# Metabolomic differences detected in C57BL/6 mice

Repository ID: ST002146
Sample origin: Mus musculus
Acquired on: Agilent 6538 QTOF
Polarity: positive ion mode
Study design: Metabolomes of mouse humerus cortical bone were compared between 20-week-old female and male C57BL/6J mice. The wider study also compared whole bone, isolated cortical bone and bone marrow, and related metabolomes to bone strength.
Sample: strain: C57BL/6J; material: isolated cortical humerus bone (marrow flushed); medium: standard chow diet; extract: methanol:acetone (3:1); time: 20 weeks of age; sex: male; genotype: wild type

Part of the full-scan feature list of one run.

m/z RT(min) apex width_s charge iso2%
510.250 1.82 5.1e3 22 1 -
548.321 1.82 4.1e3 16 - -
398.978 1.82 4.0e3 7 - -
314.995 1.82 3.8e3 22 - -
831.487 1.82 3.0e3 22 - -
829.513 1.82 2.8e3 16 - -
533.334 1.82 2.3e3 10 - -
331.204 1.82 1.6e3 46 - -
406.256 1.82 1.3e3 16 - -
905.513 1.84 8.6e3 26 1 22
937.459 1.84 7.7e3 19 1 -
1005.448 1.84 2.8e3 16 1 -
1025.512 1.84 1.6e3 15 - -
870.473 1.86 8.1e3 5 1 -
463.049 1.86 4.0e3 22 - -
184.972 1.86 2.3e3 12 - -
389.243 1.86 1.8e3 40 - -
824.682 1.89 8.8e3 11 - -
819.467 1.89 8.7e3 41 - -
139.104 1.89 5.3e3 14 - -
554.274 1.89 5.2e3 10 1 -
465.260 1.89 2.0e3 8 - -
142.979 1.91 2.8e3 30 - -
450.282 1.91 2.6e3 86 - -
365.160 1.91 2.4e3 19 - -
142.082 1.91 2.3e3 25 - -
789.452 1.91 2.1e3 23 - -
191.024 1.91 2.0e3 50 - -
583.360 1.91 1.9e3 18 - -
148.105 1.91 1.8e3 14 - -
133.084 1.93 6.9e3 23 - -
240.149 1.93 6.8e3 18 - -
265.059 1.93 5.0e3 40 - -
200.123 1.93 4.3e3 40 - -
502.315 1.93 3.6e3 16 - -
926.627 1.93 3.2e3 45 1 -
776.558 1.93 3.0e3 16 - -
787.470 1.93 2.6e3 18 - -
187.055 1.93 1.9e3 5 - -
405.108 1.93 1.8e3 26 - -
